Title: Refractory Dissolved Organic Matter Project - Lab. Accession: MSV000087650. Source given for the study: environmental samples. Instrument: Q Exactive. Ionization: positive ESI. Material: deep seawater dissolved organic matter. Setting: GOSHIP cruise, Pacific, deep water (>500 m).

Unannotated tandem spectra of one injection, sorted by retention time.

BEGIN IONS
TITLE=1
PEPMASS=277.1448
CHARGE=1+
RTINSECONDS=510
149.023 999
203.106 164
277.144 59
END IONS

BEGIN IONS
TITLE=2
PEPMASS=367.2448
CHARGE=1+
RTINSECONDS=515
367.206 376
367.245 999
END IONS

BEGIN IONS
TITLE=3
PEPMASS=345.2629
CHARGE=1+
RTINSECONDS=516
253.121 396
271.131 405
271.169 379
285.147 999
285.183 537
299.163 400
299.200 370
313.143 561
327.166 351
327.189 362
END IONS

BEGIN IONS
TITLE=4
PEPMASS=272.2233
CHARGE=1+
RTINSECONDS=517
177.164 106
189.982 684
194.190 134
195.174 170
212.200 73
240.195 999
257.094 61
257.131 58
END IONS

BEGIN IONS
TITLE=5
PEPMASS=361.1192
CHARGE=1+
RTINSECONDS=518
251.125 119
252.128 44
253.130 5
287.101 6
288.105 21
289.099 61
361.120 999
END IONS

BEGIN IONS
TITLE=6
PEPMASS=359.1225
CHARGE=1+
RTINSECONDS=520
251.125 124
252.128 14
287.102 64
288.105 9
359.122 999
END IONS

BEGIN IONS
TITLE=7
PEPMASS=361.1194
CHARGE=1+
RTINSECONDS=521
251.125 113
252.128 28
253.130 5
288.105 14
289.098 58
305.193 8
361.120 999
END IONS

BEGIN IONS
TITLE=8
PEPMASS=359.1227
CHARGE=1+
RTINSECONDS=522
251.124 111
281.154 36
285.149 27
287.102 52
299.130 27
299.165 59
313.181 26
327.160 44
341.176 29
359.120 999
END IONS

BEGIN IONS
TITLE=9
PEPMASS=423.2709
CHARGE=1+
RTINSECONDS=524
135.081 14
313.145 11
349.214 11
363.159 16
363.194 18
377.212 12
387.179 20
391.192 17
405.208 15
423.271 999
END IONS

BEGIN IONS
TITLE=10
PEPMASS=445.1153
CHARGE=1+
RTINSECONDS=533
325.181 8
335.162 10
339.156 11
353.172 17
367.189 11
385.200 15
409.253 9
413.193 17
427.207 11
445.115 999
END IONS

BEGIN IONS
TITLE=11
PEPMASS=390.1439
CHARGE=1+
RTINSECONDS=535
58.968 126
149.035 999
163.070 150
218.778 131
239.097 127
313.900 123
316.907 169
358.168 252
358.202 170
383.997 673
END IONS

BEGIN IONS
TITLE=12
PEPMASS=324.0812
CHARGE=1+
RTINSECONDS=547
81.069 112
95.085 205
137.132 174
161.132 304
179.143 176
196.169 124
222.997 100
289.044 225
307.055 312
324.085 999
END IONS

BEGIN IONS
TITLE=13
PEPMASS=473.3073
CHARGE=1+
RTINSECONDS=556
327.249 274
473.306 999
END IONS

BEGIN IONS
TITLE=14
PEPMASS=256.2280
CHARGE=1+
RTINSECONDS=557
160.030 542
184.030 548
188.025 355
208.030 999
212.025 820
220.029 399
226.041 725
236.025 979
238.214 369
240.019 470
END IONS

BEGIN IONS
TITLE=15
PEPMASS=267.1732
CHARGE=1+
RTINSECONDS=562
98.984 999
116.994 92
155.046 136
267.174 119
END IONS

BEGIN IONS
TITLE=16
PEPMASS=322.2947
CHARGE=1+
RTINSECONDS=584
71.007 898
90.063 790
105.078 901
109.858 853
151.111 999
168.007 996
177.216 881
192.982 855
219.783 914
220.938 858
END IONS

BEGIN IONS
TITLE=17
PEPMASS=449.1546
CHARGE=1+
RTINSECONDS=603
209.114 87
383.096 136
403.122 215
421.133 999
426.138 295
444.148 239
END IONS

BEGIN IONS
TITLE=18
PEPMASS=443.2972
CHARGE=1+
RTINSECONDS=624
442.277 10
442.342 7
442.438 11
443.287 999
443.349 610
END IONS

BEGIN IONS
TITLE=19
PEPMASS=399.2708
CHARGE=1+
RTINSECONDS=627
162.075 5
399.269 999
END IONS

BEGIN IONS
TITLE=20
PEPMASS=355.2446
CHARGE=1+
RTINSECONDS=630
355.245 999
355.280 134
END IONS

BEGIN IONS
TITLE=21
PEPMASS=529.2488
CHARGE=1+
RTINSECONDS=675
309.240 85
311.219 95
449.322 999
493.345 41
END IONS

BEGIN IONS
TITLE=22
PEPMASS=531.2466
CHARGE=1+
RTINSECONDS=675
283.225 42
309.240 79
311.219 84
449.323 999
451.338 317
495.367 97
END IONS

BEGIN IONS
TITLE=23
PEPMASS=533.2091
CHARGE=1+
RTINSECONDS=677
149.992 65
167.106 52
211.132 63
217.123 47
233.153 76
283.225 83
403.281 77
405.296 999
418.306 184
495.366 77
END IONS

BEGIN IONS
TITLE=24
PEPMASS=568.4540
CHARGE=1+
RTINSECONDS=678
327.250 62
328.253 13
568.453 999
END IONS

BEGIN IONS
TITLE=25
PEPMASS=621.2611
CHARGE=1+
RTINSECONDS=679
353.265 120
355.244 141
493.348 999
END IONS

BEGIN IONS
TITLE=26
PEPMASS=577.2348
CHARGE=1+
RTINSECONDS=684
309.239 109
311.218 126
449.322 999
END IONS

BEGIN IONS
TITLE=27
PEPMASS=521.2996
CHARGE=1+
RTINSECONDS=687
171.137 11
227.202 9
283.225 14
305.136 15
327.252 14
355.246 11
376.321 18
461.359 21
485.299 55
521.293 999
END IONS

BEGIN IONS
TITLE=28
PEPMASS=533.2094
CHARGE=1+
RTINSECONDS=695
85.064 69
167.106 44
405.297 999
406.300 252
533.209 67
END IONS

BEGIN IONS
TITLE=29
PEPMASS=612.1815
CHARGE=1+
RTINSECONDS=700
91.057 481
167.055 305
239.094 571
241.091 265
299.061 386
301.059 333
355.069 617
356.070 401
357.067 999
375.078 235
END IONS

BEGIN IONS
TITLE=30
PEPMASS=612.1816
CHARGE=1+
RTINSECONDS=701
91.057 407
167.055 280
239.094 530
241.091 224
299.061 376
301.059 327
355.069 609
356.070 362
357.067 999
375.077 195
END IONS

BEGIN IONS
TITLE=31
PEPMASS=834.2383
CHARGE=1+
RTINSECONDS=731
91.057 302
167.055 592
239.094 829
299.061 999
300.061 394
301.058 407
355.069 826
356.070 430
357.067 578
359.027 417
END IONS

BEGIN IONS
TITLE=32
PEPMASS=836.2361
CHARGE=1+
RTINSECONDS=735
167.055 853
239.094 891
241.091 541
299.061 951
300.061 670
301.059 999
355.069 505
356.070 530
357.067 970
361.025 567
END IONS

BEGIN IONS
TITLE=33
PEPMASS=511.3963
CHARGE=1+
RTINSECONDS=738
89.115 7
233.233 8
295.294 10
313.347 8
355.244 56
385.177 150
423.343 148
483.066 11
496.390 8
511.393 999
END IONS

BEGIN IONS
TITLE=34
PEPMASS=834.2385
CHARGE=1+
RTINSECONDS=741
167.055 635
239.094 910
240.095 379
299.061 999
300.061 616
301.058 535
355.068 774
356.069 608
357.067 642
359.027 396
END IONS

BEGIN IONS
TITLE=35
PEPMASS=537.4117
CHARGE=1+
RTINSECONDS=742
281.294 161
282.278 808
299.305 189
537.406 999
END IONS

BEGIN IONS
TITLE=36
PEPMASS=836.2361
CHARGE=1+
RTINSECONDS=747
167.055 832
239.094 927
241.091 581
299.061 803
300.061 644
301.058 998
355.069 611
356.070 496
357.066 999
361.025 549
END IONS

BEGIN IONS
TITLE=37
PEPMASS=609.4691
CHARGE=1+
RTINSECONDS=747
90.888 9
325.235 10
327.249 212
497.273 14
502.105 11
577.445 10
609.468 999
END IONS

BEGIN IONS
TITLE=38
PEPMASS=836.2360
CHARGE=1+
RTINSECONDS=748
167.055 662
239.094 875
241.091 542
299.061 779
300.061 559
301.059 951
355.069 501
356.070 491
357.067 999
361.026 548
END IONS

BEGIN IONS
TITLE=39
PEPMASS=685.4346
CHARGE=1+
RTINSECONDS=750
670.410 7
685.433 999
END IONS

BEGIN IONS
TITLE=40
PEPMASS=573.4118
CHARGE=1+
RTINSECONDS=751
259.129 64
281.208 999
283.224 47
487.338 102
573.409 742
END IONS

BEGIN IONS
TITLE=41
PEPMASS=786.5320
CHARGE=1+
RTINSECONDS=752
73.970 68
96.102 65
105.107 61
182.841 90
256.013 66
259.855 71
671.872 73
694.987 62
716.008 65
786.534 999
END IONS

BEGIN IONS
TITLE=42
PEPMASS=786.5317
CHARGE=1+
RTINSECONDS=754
152.078 78
253.890 95
323.688 74
332.765 72
340.137 71
431.007 78
535.692 70
707.679 70
718.784 73
786.536 999
END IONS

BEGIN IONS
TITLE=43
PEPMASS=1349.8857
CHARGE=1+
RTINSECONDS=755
78.958 52
328.956 49
455.808 53
474.145 75
685.431 502
686.436 999
687.442 472
765.367 47
970.493 51
1238.828 62
END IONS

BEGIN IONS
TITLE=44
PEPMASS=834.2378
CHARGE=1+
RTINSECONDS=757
167.055 583
239.094 895
299.061 999
300.061 372
301.058 418
355.069 816
356.069 437
357.067 591
359.027 393
361.025 284
END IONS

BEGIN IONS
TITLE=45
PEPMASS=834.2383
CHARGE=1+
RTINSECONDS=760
167.055 655
239.094 888
299.061 999
300.061 343
301.059 415
355.069 743
356.069 377
357.067 578
359.027 410
361.026 336
END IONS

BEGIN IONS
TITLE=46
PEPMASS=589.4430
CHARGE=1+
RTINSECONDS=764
369.260 999
370.263 60
589.441 389
END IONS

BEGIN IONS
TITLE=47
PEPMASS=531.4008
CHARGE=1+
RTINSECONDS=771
443.312 999
531.405 149
END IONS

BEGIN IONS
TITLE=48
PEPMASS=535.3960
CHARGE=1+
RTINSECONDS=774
69.050 160
90.959 184
103.001 174
126.952 160
196.021 176
204.001 173
283.223 999
335.816 162
394.889 160
513.674 160
END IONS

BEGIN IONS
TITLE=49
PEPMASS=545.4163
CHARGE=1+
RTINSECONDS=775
325.234 999
326.237 156
327.249 55
545.416 471
END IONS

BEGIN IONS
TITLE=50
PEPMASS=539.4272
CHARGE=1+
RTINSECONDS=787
281.294 33
282.275 111
282.298 35
283.281 211
284.285 103
299.305 43
300.308 76
301.311 35
341.229 16
539.426 999
END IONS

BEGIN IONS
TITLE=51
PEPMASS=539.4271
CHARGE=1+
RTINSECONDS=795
281.294 38
282.276 118
282.300 37
283.281 207
284.284 59
299.305 46
300.308 68
301.311 19
341.229 71
539.426 999
END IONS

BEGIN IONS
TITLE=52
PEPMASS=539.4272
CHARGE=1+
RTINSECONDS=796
281.294 36
282.276 118
282.300 37
283.281 228
284.284 85
299.304 41
300.308 70
301.310 30
341.228 35
539.426 999
END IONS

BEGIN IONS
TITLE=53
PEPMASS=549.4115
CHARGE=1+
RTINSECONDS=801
227.200 35
228.203 26
489.393 5
549.410 999
END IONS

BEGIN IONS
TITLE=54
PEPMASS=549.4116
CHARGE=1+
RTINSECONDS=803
227.200 130
228.204 85
461.358 11
549.409 999
END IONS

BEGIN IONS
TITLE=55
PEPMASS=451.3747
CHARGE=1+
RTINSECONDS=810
226.938 6
239.992 6
297.202 49
359.311 17
360.326 11
361.326 135
405.322 12
451.373 999
END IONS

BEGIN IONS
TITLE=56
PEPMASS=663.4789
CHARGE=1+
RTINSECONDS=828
439.199 136
495.264 656
551.325 236
554.062 27
663.477 999
END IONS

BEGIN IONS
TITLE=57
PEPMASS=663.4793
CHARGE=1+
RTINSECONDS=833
65.947 19
273.882 18
319.204 20
331.959 18
439.200 97
460.310 19
495.264 453
551.327 148
596.671 21
663.476 999
END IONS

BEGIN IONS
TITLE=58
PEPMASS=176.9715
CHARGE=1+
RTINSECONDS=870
128.950 665
143.925 108
146.961 784
149.011 516
149.023 999
153.936 681
159.079 196
167.022 657
169.977 244
176.971 383
END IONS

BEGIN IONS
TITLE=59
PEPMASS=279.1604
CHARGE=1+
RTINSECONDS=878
127.126 104
149.023 999
194.050 120
204.042 203
205.047 139
219.137 116
255.881 125
261.112 191
261.150 160
279.159 449
END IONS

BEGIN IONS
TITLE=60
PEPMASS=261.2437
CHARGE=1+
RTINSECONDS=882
55.026 810
66.969 978
69.976 804
72.017 836
144.109 804
153.870 897
225.060 843
243.139 999
255.884 861
256.055 872
END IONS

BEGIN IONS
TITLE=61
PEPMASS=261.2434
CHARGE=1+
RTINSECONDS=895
102.981 602
124.051 724
146.127 636
159.116 619
162.945 680
200.194 698
201.127 946
215.107 999
237.907 769
251.318 649
END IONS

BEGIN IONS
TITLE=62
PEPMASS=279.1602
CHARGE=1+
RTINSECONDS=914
76.014 257
79.033 241
127.030 257
149.023 999
167.034 237
174.940 244
198.104 243
219.134 269
261.111 385
279.160 569
END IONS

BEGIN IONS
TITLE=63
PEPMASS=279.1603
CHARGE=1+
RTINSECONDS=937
69.043 237
107.096 241
132.140 252
138.078 245
138.175 263
149.022 999
167.033 249
191.107 241
233.116 436
261.112 430
END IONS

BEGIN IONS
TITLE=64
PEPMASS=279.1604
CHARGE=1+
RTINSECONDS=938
104.894 185
137.095 193
149.023 999
159.901 177
178.023 216
183.992 195
191.107 338
195.118 188
219.101 285
261.112 274
END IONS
